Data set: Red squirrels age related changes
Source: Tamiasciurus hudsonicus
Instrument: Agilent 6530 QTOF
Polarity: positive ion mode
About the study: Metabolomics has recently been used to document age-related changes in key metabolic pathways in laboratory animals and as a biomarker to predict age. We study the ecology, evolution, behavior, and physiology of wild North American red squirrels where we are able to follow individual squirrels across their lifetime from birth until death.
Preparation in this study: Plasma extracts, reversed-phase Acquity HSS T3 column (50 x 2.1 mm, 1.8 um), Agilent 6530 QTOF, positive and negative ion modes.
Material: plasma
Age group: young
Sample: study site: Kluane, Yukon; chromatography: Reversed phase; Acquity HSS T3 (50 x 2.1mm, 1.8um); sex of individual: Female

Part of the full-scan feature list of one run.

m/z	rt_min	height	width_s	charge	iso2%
198.054	8.60	5.7e3	5	-	-
544.195	8.61	4.2e3	3	1	-
429.089	8.62	3.3e3	9	1	-
213.565	8.63	3.8e3	5	-	-
234.580	8.63	3.1e3	8	-	-
213.567	8.64	3.6e3	7	-	-
347.150	8.65	6.9e3	6	-	-
387.136	8.65	4.4e3	6	-	-
301.145	8.65	7.7e3	5	1	-
885.334	8.65	6.7e3	4	2	-
271.083	8.65	6.1e3	5	-	-
747.210	8.65	4.8e3	6	1	-
299.165	8.66	1.2e4	5	1	-
385.106	8.66	8.2e3	5	1	-
297.149	8.66	7.0e3	5	1	-
237.127	8.66	5.7e3	5	1	-
221.133	8.66	5.1e3	5	1	-
737.253	8.66	5.0e3	6	1	33
675.277	8.66	3.5e3	5	-	-
447.076	8.66	3.3e3	8	1	-
720.251	8.66	3.0e3	5	2	-
386.636	8.67	7.4e3	6	1	-
483.122	8.67	2.9e3	8	-	-
431.103	8.68	5.0e3	10	1	-
473.115	8.68	3.2e3	7	1	-
367.131	8.68	3.1e3	7	-	-
741.245	8.68	2.9e3	7	2	-
269.147	8.69	3.0e3	3	-	-
234.079	8.70	1.0e4	9	-	-
427.091	8.70	9.0e3	8	1	-
773.232	8.70	5.0e3	8	1	42
212.088	8.70	4.9e3	5	-	-
203.079	8.70	4.7e3	9	-	-
269.141	8.73	2.8e3	5	-	-
211.095	8.74	6.7e3	6	-	-
225.111	8.75	2.7e3	5	-	-
228.064	8.75	2.5e3	4	-	-
437.236	8.86	9.9e3	4	1	-
432.282	8.86	4.0e3	4	1	-
415.254	8.86	3.0e3	4	1	-
238.108	8.90	5.5e3	5	-	-
241.105	8.90	3.7e3	8	-	-
260.090	8.91	3.3e3	6	-	-
184.995	8.93	2.7e3	13	-	-
494.216	8.96	2.8e3	7	-	-
143.107	9.05	4.0e3	5	-	-
183.100	9.06	5.6e3	5	-	-
125.096	9.06	3.5e3	5	-	-
345.170	9.06	2.9e3	5	1	-
719.305	9.07	1.1e4	4	1	15
241.158	9.07	8.7e3	5	1	-
235.087	9.07	7.0e3	4	2	-
349.165	9.07	4.4e3	4	1	-
205.568	9.07	3.4e3	5	-	-
183.572	9.07	2.8e3	5	-	-
433.118	9.08	3.3e3	5	1	-
429.107	9.08	2.6e3	5	-	-
204.088	9.08	2.5e3	5	2	-
192.066	9.17	4.6e3	5	-	-
184.994	9.18	2.7e3	17	-	-
237.111	9.29	2.8e3	5	1	-
158.005	9.30	4.0e3	299	-	-
211.095	9.39	3.4e3	6	-	-
193.084	9.40	2.9e3	5	-	-
184.997	9.50	3.1e3	25	-	-
481.263	9.58	9.3e3	4	1	-
476.308	9.58	4.0e3	4	1	-
459.279	9.58	2.9e3	4	1	-
181.084	9.60	3.0e3	10	-	-
237.111	9.61	4.1e3	6	-	-
211.095	9.66	3.6e3	10	-	-
211.098	9.70	2.9e3	6	-	-
232.098	9.78	4.3e3	5	-	-
184.995	9.81	3.1e3	24	-	-
195.100	9.92	4.1e3	6	1	-
210.111	9.94	5.8e3	5	-	-
188.128	9.94	4.1e3	5	-	-
219.139	9.95	3.5e3	5	1	-
277.142	9.95	3.4e3	4	1	-
923.013	10.00	2.5e3	551	-	-
186.150	10.03	2.7e3	5	-	-
199.128	10.07	6.2e3	3	-	-
265.143	10.17	3.0e3	4	1	-
525.289	10.21	6.6e3	4	1	-
520.332	10.21	3.6e3	4	1	-
503.306	10.22	2.6e3	4	1	-
107.070	10.23	3.2e3	6	-	-
163.133	10.24	1.2e4	5	1	-
207.159	10.26	4.8e3	6	-	-
143.070	10.27	3.2e3	5	-	-
197.079	10.28	1.1e4	5	1	-
220.137	10.28	5.2e3	5	-	-
175.097	10.28	3.7e3	5	1	-
184.993	10.32	3.1e3	5	-	-
207.159	10.39	7.4e3	5	-	-
131.108	10.40	3.3e3	5	-	-
279.123	10.51	3.5e3	5	-	-
207.159	10.54	5.6e3	5	-	-
131.107	10.54	3.4e3	4	-	-
116.029	10.55	3.2e3	302	-	-
189.078	10.60	3.0e3	5	-	-
130.065	10.61	6.6e3	6	-	-
212.068	10.61	6.4e3	5	-	-
172.076	10.61	3.4e3	6	-	-
260.022	10.67	2.8e3	6	-	-
260.026	10.68	3.0e3	5	-	-
497.143	10.71	4.0e3	5	1	9
299.130	10.72	3.1e3	5	-	-
186.148	10.75	3.7e3	6	1	-
569.317	10.79	4.2e3	5	1	-
569.314	10.80	4.5e3	5	1	-
149.059	10.81	3.1e3	5	-	-
211.099	10.81	2.8e3	5	-	-
285.096	10.83	1.2e4	4	1	-
179.105	10.83	7.5e3	5	1	-
171.150	10.83	4.1e3	5	-	-
83.050	10.83	3.3e3	5	-	-
263.113	10.83	2.6e3	5	1	-
337.128	10.86	6.2e3	5	-	-
315.145	10.86	6.1e3	5	1	-
247.095	10.88	5.5e3	5	1	-
449.143	10.93	4.3e3	5	1	-
251.129	10.93	2.5e3	7	-	-
126.088	10.95	2.8e3	36	-	-
185.117	10.96	1.4e4	5	1	-
189.112	10.96	1.1e4	5	1	-
125.096	10.96	7.8e3	5	-	-
134.547	10.96	6.4e3	5	-	-
206.139	10.96	6.4e3	5	-	-
227.062	10.96	5.3e3	6	-	-
284.058	10.96	4.3e3	5	-	-
415.166	10.96	2.8e3	4	1	-
268.088	10.96	2.9e3	6	-	-
203.127	10.96	2.6e3	5	1	-
283.052	10.96	2.5e3	6	-	-
201.112	11.14	8.9e3	7	1	-
218.138	11.15	3.9e3	8	1	-
224.107	11.16	3.3e3	5	1	-
237.111	11.25	3.8e3	8	-	-
184.993	11.25	3.6e3	56	-	-
151.051	11.25	3.1e3	5	-	-
209.095	11.26	8.2e3	6	1	-
227.126	11.27	8.0e3	9	1	-
155.107	11.27	4.3e3	7	-	-
504.253	11.28	7.3e3	5	1	12
195.099	11.28	6.7e3	9	1	-
163.040	11.32	8.2e3	5	1	-
613.338	11.32	2.6e3	5	1	-
318.167	11.32	2.5e3	5	-	-
229.141	11.51	4.9e3	5	-	-
126.087	11.53	2.5e3	6	-	-
139.111	11.57	4.0e3	6	1	-
197.115	11.58	5.7e3	6	-	-
157.122	11.59	4.8e3	5	-	-
429.174	11.65	6.6e3	4	1	-
231.170	11.66	2.7e3	5	-	-
223.099	11.69	2.5e3	5	-	-
267.125	11.73	2.7e3	4	-	-
194.118	11.73	2.7e3	57	-	-
213.067	11.86	6.9e3	5	1	-
190.086	11.86	5.2e3	5	-	-
212.069	11.86	3.6e3	5	-	-
191.085	11.87	9.8e3	5	-	-
294.139	11.87	3.6e3	5	2	-
184.992	11.88	4.2e3	41	-	-
183.100	11.94	3.3e3	6	-	-
184.994	12.02	3.4e3	6	-	-
273.655	12.04	4.5e3	5	2	-
294.139	12.05	3.1e3	5	2	-
277.147	12.18	2.6e3	6	2	-
139.965	12.19	2.8e3	87	-	-
167.070	12.27	2.9e3	9	-	-
209.118	12.28	3.6e3	8	-	-
151.076	12.29	9.5e3	10	-	-
249.113	12.31	5.6e3	4	1	-
223.095	12.33	7.7e3	6	-	-
183.101	12.34	3.0e3	6	-	-
224.127	12.38	2.5e3	4	-	-
208.099	12.40	3.4e3	6	-	-
319.116	12.45	4.9e3	5	1	-
155.107	12.46	6.3e3	5	1	-
188.165	12.46	3.3e3	5	-	-
195.100	12.46	1.1e4	6	1	-
437.180	12.46	3.0e3	6	-	-
221.116	12.47	3.6e3	2	1	-
184.991	12.65	4.9e3	59	-	-
923.012	12.75	2.5e3	346	-	-
299.112	12.84	8.3e3	5	1	-
175.112	12.86	7.3e3	5	1	-
139.965	12.99	2.9e3	92	-	-
139.111	13.00	3.3e3	6	1	-
157.122	13.00	3.1e3	6	-	-
197.116	13.01	2.9e3	6	-	-
166.086	13.07	3.1e3	6	-	-
355.139	13.17	5.9e3	5	1	-
207.136	13.17	3.9e3	6	1	-
314.233	13.18	1.7e4	5	1	-
225.111	13.18	8.2e3	5	1	-
409.184	13.18	6.9e3	5	1	6
185.117	13.18	4.7e3	5	-	-
193.158	13.19	2.8e3	5	-	-
143.990	13.21	2.5e3	5	-	-
113.964	13.27	2.9e3	124	-	-
166.087	13.32	4.2e3	5	-	-
359.171	13.40	2.7e3	5	1	-
184.991	13.42	5.0e3	30	-	-
194.118	13.55	2.6e3	75	-	-
143.992	13.57	2.6e3	7	-	-
361.202	13.60	8.8e3	5	1	4
383.184	13.60	3.4e3	5	1	-
97.969	13.62	5.5e3	212	-	-
184.990	13.65	5.1e3	32	-	-
158.011	13.68	2.7e3	4	-	-
236.072	13.70	1.4e4	5	-	-
223.131	13.70	1.2e4	5	1	-
214.090	13.70	1.0e4	5	1	-
183.137	13.70	4.7e3	6	1	-
277.041	13.72	1.3e4	7	1	5
289.052	13.72	4.1e3	6	1	-
165.091	13.72	2.9e3	6	-	-
151.076	13.73	1.7e4	5	1	-
339.091	13.73	1.6e4	5	1	-
380.118	13.73	1.4e4	4	1	-
97.990	13.73	9.8e3	7	-	-
235.028	13.73	8.0e3	6	-	-
190.563	13.73	7.7e3	5	2	-
287.048	13.73	6.8e3	6	1	-
253.067	13.73	4.4e3	6	-	-
245.085	13.73	4.1e3	3	-	-
395.083	13.73	3.7e3	5	-	-
227.069	13.73	3.1e3	5	-	-
386.085	13.73	2.9e3	5	-	-
139.019	13.74	6.7e3	6	-	-
189.023	13.74	6.6e3	6	1	-
276.055	13.74	6.4e3	6	-	-
357.129	13.74	6.0e3	5	1	-
396.090	13.74	5.7e3	5	1	-
489.159	13.74	4.8e3	4	1	-
355.062	13.74	4.1e3	4	1	-
271.078	13.74	3.2e3	6	-	-
354.055	13.74	3.2e3	5	-	-
195.040	13.74	3.0e3	5	-	-
248.051	13.74	2.9e3	4	-	-
136.043	13.75	7.3e3	6	-	-
354.057	13.75	3.1e3	5	-	-
209.115	13.76	8.0e3	5	-	-
187.133	13.76	3.7e3	6	-	-
211.131	13.77	2.8e3	8	-	-
180.102	13.77	6.0e3	5	-	-
261.111	13.85	4.7e3	5	1	-
185.117	13.92	2.7e3	6	-	-
225.111	13.93	4.8e3	3	1	-
158.008	13.96	3.7e3	290	-	-
143.960	14.07	5.7e3	207	-	-
223.129	14.08	3.3e3	7	-	-
243.055	14.17	3.7e3	6	1	-
238.076	14.17	3.1e3	4	-	-
155.997	14.17	2.7e3	6	-	-
451.195	14.17	2.6e3	4	-	-
203.065	14.17	2.6e3	7	-	-
383.170	14.31	3.8e3	5	1	-
241.142	14.32	3.4e3	7	-	-
186.985	14.33	2.6e3	20	-	-
223.130	14.36	3.5e3	7	-	-
237.113	14.36	3.1e3	4	-	-
248.169	14.37	8.3e3	5	-	-
149.003	14.43	3.3e3	360	-	-
143.961	14.44	5.6e3	9	-	-
163.112	14.45	1.3e4	6	1	-
213.147	14.59	4.9e3	6	-	-
265.108	14.63	7.3e3	5	-	-
214.180	14.65	4.1e3	5	-	-
268.188	14.66	4.0e3	6	-	-
453.213	14.68	3.1e3	6	-	-
263.126	14.70	1.5e4	5	1	-
223.133	14.70	6.4e3	5	-	-
435.203	14.70	3.0e3	5	1	-
241.145	14.71	7.1e3	5	1	-
475.195	14.71	4.2e3	5	1	-
261.111	14.72	1.3e4	6	1	-
601.248	14.72	3.5e3	4	1	-
358.259	14.79	3.5e3	6	1	-
265.106	14.81	9.1e3	5	1	-
59.050	14.81	4.1e3	7	-	-
115.111	14.81	3.2e3	7	-	-
191.164	14.82	6.1e3	7	-	-
245.080	14.82	5.5e3	5	-	-
149.017	14.82	4.4e3	5	-	-
475.195	14.84	3.5e3	5	-	-
238.178	14.86	3.2e3	5	-	-
216.197	14.86	3.0e3	5	-	-
143.998	14.92	2.7e3	2	-	-
149.004	14.96	2.8e3	13	-	-
491.188	15.00	3.1e3	5	1	-
199.134	15.09	5.8e3	5	-	-
239.127	15.10	1.3e4	5	1	-
233.151	15.13	8.1e3	5	1	-
143.994	15.15	2.9e3	11	-	-
245.079	15.16	1.7e4	5	-	-
177.055	15.17	6.3e3	5	1	-
263.070	15.20	2.9e3	5	1	-
347.186	15.21	4.7e3	6	1	-
231.159	15.21	2.7e3	5	-	-
213.149	15.22	1.4e4	5	1	-
155.571	15.22	4.7e3	5	2	-
315.114	15.22	2.7e3	5	-	-
361.202	15.24	2.9e3	5	-	-
139.966	15.26	3.5e3	267	-	-
255.145	15.30	3.1e3	3	-	-
364.197	15.33	2.7e3	5	1	-
344.244	15.36	3.7e3	7	-	-
237.147	15.40	2.8e3	6	-	-
289.145	15.41	4.8e3	7	-	-
180.136	15.44	1.2e4	5	1	-
255.158	15.45	4.3e3	6	1	-
223.130	15.45	2.6e3	7	-	-
291.158	15.47	2.8e3	5	-	-
349.216	15.49	2.7e3	8	1	-
455.228	15.50	8.0e3	5	1	-
419.208	15.50	2.9e3	5	1	-
477.211	15.51	1.5e4	5	1	10
279.196	15.51	8.5e3	5	1	-
137.061	15.51	5.8e3	5	1	15
247.094	15.51	4.8e3	5	2	-
142.966	15.52	5.6e3	620	-	-
293.142	15.53	3.0e3	4	-	-
207.136	15.56	5.5e3	5	1	-
233.153	15.58	3.7e3	6	-	-
347.222	15.61	6.3e3	5	1	-
369.205	15.62	3.9e3	5	1	-
329.251	15.63	3.3e3	5	-	-
249.150	15.63	3.1e3	7	-	-
307.154	15.63	2.7e3	5	-	-
149.004	15.68	3.0e3	202	-	-
172.977	15.68	1.4e4	679	-	-
251.127	15.72	7.3e3	5	1	-
186.986	15.80	2.5e3	12	-	-
143.960	15.83	7.0e3	84	-	-
235.167	15.83	8.4e3	8	1	-
182.985	15.88	1.1e4	682	-	-
140.992	15.90	2.6e3	5	-	-
272.186	15.93	6.6e3	5	1	99
186.985	15.95	2.7e3	57	-	-
237.148	15.98	4.1e3	6	-	-
226.180	16.00	1.1e4	5	1	-
244.191	16.01	1.6e4	5	1	-
309.078	16.02	3.1e3	20	-	-
393.253	16.03	3.3e3	5	1	-
168.983	16.03	3.0e3	147	-	-
271.087	16.05	5.1e3	6	-	-
209.118	16.05	3.0e3	6	-	-
223.133	16.06	7.3e3	10	-	-
245.116	16.06	5.9e3	5	1	-
209.116	16.06	3.9e3	8	-	-
133.558	16.07	2.8e3	7	-	-
295.190	16.09	3.4e3	6	-	-
277.143	16.10	8.6e3	5	-	-
255.163	16.10	5.5e3	4	-	-
237.148	16.14	7.6e3	8	1	-
253.145	16.14	3.5e3	7	-	-
207.136	16.14	3.3e3	6	-	-
527.212	16.14	3.2e3	4	-	-
355.225	16.15	6.1e3	4	1	-
275.129	16.16	4.3e3	7	-	-
197.154	16.16	3.0e3	6	-	-
129.983	16.16	2.7e3	67	-	-
571.237	16.18	1.2e4	5	1	8
520.232	16.18	4.1e3	5	-	-
480.238	16.18	2.9e3	5	-	-
480.243	16.19	2.6e3	5	-	-
235.167	16.23	2.8e3	8	-	-
348.276	16.28	7.2e3	5	1	-
250.179	16.30	1.5e4	6	1	-
143.998	16.33	2.9e3	8	-	-
183.081	16.34	2.7e3	7	-	-
515.298	16.37	5.3e3	5	1	-
421.274	16.37	4.8e3	5	1	-
143.992	16.39	3.0e3	4	-	-
777.693	16.40	6.2e3	5	1	-
168.983	16.42	2.8e3	32	-	-
225.146	16.42	2.6e3	7	-	-
384.274	16.44	7.4e3	5	1	-
301.215	16.45	4.0e3	6	1	-
230.098	16.46	3.6e3	5	-	-
249.184	16.49	3.7e3	3	-	-
140.989	16.50	2.5e3	4	-	-
281.212	16.52	1.5e4	5	1	-
479.227	16.52	1.3e4	5	1	10
457.245	16.52	6.5e3	5	1	8
248.101	16.52	4.0e3	5	2	-
277.180	16.57	1.3e4	6	1	-
330.265	16.58	8.6e3	5	1	-
299.163	16.58	8.5e3	5	1	-
193.120	16.58	4.1e3	5	-	-
123.004	16.58	2.6e3	159	-	-
143.995	16.62	3.2e3	12	-	-
387.181	16.63	1.5e4	5	1	-
290.212	16.63	7.0e3	5	-	-
404.207	16.64	8.1e3	5	1	-
129.984	16.67	2.7e3	16	-	-
